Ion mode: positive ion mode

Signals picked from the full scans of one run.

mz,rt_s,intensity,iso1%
672.433,857,6.3e1,50
893.465,857,4.7e1,63
543.196,857,3.6e1,-
383.261,857,2.7e1,-
562.330,857,2.0e1,-
624.337,857,2.0e1,-
618.438,857,5.4e1,-
245.235,857,3.9e1,-
597.399,857,3.1e1,-
502.725,857,2.7e1,-
581.421,857,2.6e1,-
1025.484,857,2.5e1,-
579.211,857,2.3e1,-
317.215,857,2.0e1,-
304.985,857,1.6e1,-
536.191,858,4.4e1,-
539.699,858,2.1e1,-
988.532,858,4.7e1,-
503.231,858,4.5e1,-
291.616,858,4.1e1,-
269.104,858,3.6e1,-
143.964,858,3.6e1,-
182.971,858,3.4e1,-
272.101,859,2.4e1,-
895.450,859,1.9e1,-
433.245,860,4.8e1,-
626.343,860,2.6e1,-
304.979,860,2.4e1,-
540.696,860,2.0e1,-
949.559,860,1.9e1,-
679.416,860,1.8e1,-
526.437,860,2.1e1,-
494.227,861,2.0e1,-
438.390,861,1.6e1,-
484.289,861,5.1e1,-
269.101,861,4.2e1,-
1025.451,861,2.5e1,-
1049.416,861,1.8e1,-
764.471,861,1.6e1,-
1019.467,862,5.6e1,-
291.613,862,5.2e1,-
578.201,862,5.1e1,-
504.224,862,2.0e1,-
918.532,862,1.6e1,-
502.733,862,5.6e1,-
510.237,862,2.7e1,-
513.232,862,1.9e1,-
948.539,863,6.3e1,-
542.194,863,4.5e1,-
1018.470,863,2.8e1,-
701.479,863,2.4e1,-
808.286,863,1.9e1,-
1507.720,863,1.8e1,-
537.199,863,7.0e1,-
270.604,863,7.0e1,-
780.328,863,4.1e1,-
1505.731,863,3.8e1,-
781.831,863,2.9e1,38
1121.394,863,2.7e1,81
1050.418,863,2.3e1,-
779.322,863,2.1e1,71
536.194,864,4.9e1,-
540.690,864,3.6e1,-
639.133,864,3.3e1,-
514.319,864,3.1e1,-
580.217,864,3.0e1,-
417.249,864,2.1e1,-
501.231,864,2.0e1,-
809.787,864,1.5e1,-
545.195,864,1.5e1,-
1024.462,864,5.2e1,-
271.603,864,3.8e1,-
641.114,864,2.4e1,-
141.965,864,2.0e1,-
503.227,865,6.8e1,42
1504.752,865,4.8e1,-
781.324,865,4.1e1,59
512.738,865,3.3e1,-
640.124,865,1.8e1,-
300.987,865,1.7e1,-
528.335,865,4.5e1,-
493.223,865,3.3e1,-
780.836,865,3.0e1,-
1020.463,865,2.6e1,-
1123.377,865,2.0e1,-
809.284,865,1.8e1,-
292.116,865,1.6e1,-
763.480,866,4.2e1,-
291.116,866,3.5e1,-
158.966,866,1.7e1,-
182.969,866,3.1e1,-
536.199,866,3.1e1,-
272.102,866,2.9e1,-
304.981,866,2.1e1,-
455.100,866,1.6e1,-
521.235,867,3.9e1,-
639.124,867,5.0e1,-
101.072,867,2.4e1,-
433.236,868,3.6e1,-
507.263,868,2.8e1,-
